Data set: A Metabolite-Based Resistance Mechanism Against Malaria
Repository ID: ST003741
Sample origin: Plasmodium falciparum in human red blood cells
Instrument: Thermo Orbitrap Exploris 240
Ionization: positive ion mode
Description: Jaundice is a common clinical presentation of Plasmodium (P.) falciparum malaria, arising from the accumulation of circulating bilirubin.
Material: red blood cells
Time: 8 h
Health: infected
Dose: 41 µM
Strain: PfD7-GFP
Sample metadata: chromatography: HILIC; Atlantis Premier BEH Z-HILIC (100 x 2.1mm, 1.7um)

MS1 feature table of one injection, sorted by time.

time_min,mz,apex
12.44,371.0357,9.1e4
12.49,240.1803,1.2e5
12.55,194.1172,3.2e5
12.55,277.1029,6.1e4
12.56,274.1030,1.3e5
12.58,191.0660,8.5e4
12.61,194.1172,3.6e5
12.66,298.1006,2.5e5
12.67,314.0745,6.3e4
12.67,320.0824,5.9e4
12.75,725.4006,7.9e4
12.78,103.1228,8.1e4
12.78,890.6461,7.3e4
12.78,263.0870,6.5e4
12.78,223.6338,5.8e4
12.79,243.1574,1.6e5
12.79,213.0901,1.1e5
12.79,117.1384,7.6e4
12.84,890.7050,1.0e5
12.84,74.0950,8.0e4
12.84,797.2116,5.8e4
12.87,219.1336,7.1e4
12.89,244.1652,1.9e5
12.90,203.2227,6.2e4
12.90,841.5565,5.4e4
12.93,797.0536,6.3e4
12.95,614.3464,1.7e5
12.96,298.0964,1.4e5
12.98,142.0262,3.9e5
12.98,260.0526,8.6e4
12.98,314.0914,6.3e4
12.98,841.5001,6.2e4
12.99,495.1009,2.1e5
13.01,70.0650,1.4e5
13.01,344.0654,1.2e5
13.03,194.1172,4.4e5
13.03,852.1382,6.6e4
13.03,393.3385,6.5e4
13.03,797.2637,6.2e4
13.03,890.9999,5.5e4
13.04,175.1121,1.9e5
13.04,779.5169,1.2e5
13.04,779.3353,1.1e5
13.04,857.2672,1.0e5
13.04,779.8822,9.9e4
13.04,615.0150,9.8e4
13.04,797.3698,9.1e4
13.04,647.2304,9.1e4
13.04,890.8819,6.0e4
13.04,523.1653,5.9e4
13.04,857.1675,5.6e4
13.04,799.4221,5.4e4
13.06,175.1132,4.5e5
13.06,295.0773,3.0e5
13.06,797.1053,1.3e5
13.06,857.4678,1.2e5
13.06,857.6681,1.2e5
13.06,799.2107,1.1e5
13.06,779.7907,1.1e5
13.06,843.6656,9.8e4
13.06,890.6463,9.3e4
13.06,797.1594,8.8e4
13.06,891.0593,7.9e4
13.06,427.9896,7.3e4
13.06,851.9709,7.3e4
13.06,311.0513,5.9e4
13.07,116.0704,3.8e5
13.07,857.5682,1.8e5
13.07,157.1081,1.8e5
13.07,355.2503,1.6e5
13.07,841.1661,1.3e5
13.07,890.7640,1.1e5
13.07,567.1654,1.1e5
13.07,890.8225,1.0e5
13.07,890.9404,1.0e5
13.07,251.1849,8.8e4
13.07,112.0867,8.4e4
13.07,714.6414,7.3e4
13.07,714.7248,7.0e4
13.07,714.5578,7.0e4
13.07,799.5260,7.0e4
13.07,857.8695,6.2e4
13.07,621.3181,5.9e4
13.07,525.9661,5.5e4
13.07,453.2269,5.3e4
13.09,180.1353,3.9e5
13.09,158.0921,3.3e5
13.09,130.0973,2.6e5
13.09,447.2067,2.1e5
13.09,779.6989,1.5e5
13.09,182.1358,1.1e5
13.09,841.5563,8.7e4
13.09,890.5884,8.4e4
13.09,129.1133,7.4e4
13.09,469.1886,7.0e4
13.09,545.1835,6.6e4
13.09,857.7682,6.4e4
13.09,508.0021,6.1e4
13.09,261.1304,5.4e4
13.10,197.1005,3.3e5
13.10,70.0650,2.1e5
13.10,841.2206,1.2e5
13.10,757.2005,1.1e5
13.10,779.6085,9.8e4
13.10,759.4506,9.7e4
13.10,846.6650,9.3e4
13.10,237.9545,8.2e4
13.10,273.1383,8.0e4
13.10,292.1975,7.0e4
13.10,896.6452,6.9e4
13.10,506.9956,6.2e4
13.10,604.9721,5.5e4
13.10,98.0598,5.5e4
13.10,358.1844,5.3e4
13.10,388.2536,5.3e4
13.12,188.9573,1.5e5
13.12,375.2232,1.4e5
13.12,779.4259,1.4e5
13.12,114.0548,1.1e5
13.12,127.0976,9.9e4
13.12,213.0745,8.7e4
13.12,852.3058,7.5e4
13.12,416.2133,6.1e4
13.12,482.4044,5.8e4
13.13,510.1587,9.9e4
13.13,188.1153,8.2e4
13.13,471.1032,6.7e4
13.13,779.9734,6.2e4
13.16,188.1754,9.2e4
13.16,275.9341,7.6e4
13.16,799.3169,6.9e4
13.18,190.9570,1.2e5
13.19,430.8611,1.9e5
13.19,218.9839,9.8e4
13.19,392.8815,8.1e4
13.19,294.9046,7.9e4
13.19,528.8379,5.4e4
13.21,249.0714,1.7e5
13.21,335.9312,1.1e5
13.21,414.8635,7.1e4
13.21,236.9566,6.5e4
13.22,373.9109,9.5e4
13.24,194.1172,4.3e5
13.24,308.0638,1.6e5
13.24,797.0002,9.3e4
13.24,332.8843,8.8e4
13.24,248.0873,8.2e4
13.24,74.0980,6.0e4
13.26,358.0293,1.9e5
13.26,456.0060,7.4e4
13.26,374.0032,6.0e4
13.29,124.0391,9.1e4
13.30,293.9069,5.4e4
13.35,485.1983,8.3e4
13.36,89.0973,1.1e5
13.36,843.5561,5.7e4
13.38,84.0806,3.9e5
13.38,482.1527,9.6e4
13.38,890.5884,7.6e4
13.40,857.2674,1.0e5
13.40,152.1293,7.2e4
13.40,335.0733,7.0e4
13.40,759.3020,5.4e4
13.41,213.0979,2.1e5
13.41,136.1062,1.8e5
13.41,779.6082,1.5e5
13.41,169.0945,1.3e5
13.41,857.5686,8.3e4
13.41,186.0774,7.5e4
13.41,759.5512,5.5e4
13.43,799.4744,8.1e4
13.43,175.1148,5.4e4
13.47,86.0962,1.8e5
13.47,103.1227,1.7e5
13.47,262.1394,1.5e5
13.49,273.2533,6.2e4
13.50,757.2506,5.6e4
13.52,118.0860,5.2e5
13.52,205.1179,2.1e5
13.52,262.9066,5.6e4
13.53,375.3212,2.0e5
13.53,364.0648,1.3e5
13.53,757.3511,7.3e4
13.53,233.1857,6.3e4
13.53,796.8420,5.4e4
13.53,799.6331,5.4e4
13.55,249.0450,6.4e4
13.55,305.1087,5.3e4
13.56,843.8897,6.2e4
13.58,349.2077,1.4e5
13.58,890.8231,1.2e5
13.58,511.0958,5.3e4
13.59,184.0768,1.1e5
13.59,243.0261,7.9e4
13.64,337.1714,3.2e5
13.64,184.0784,5.6e4
13.64,757.1499,5.4e4
13.66,261.0367,7.2e4
13.67,191.1024,3.6e5
13.67,374.3009,1.2e5
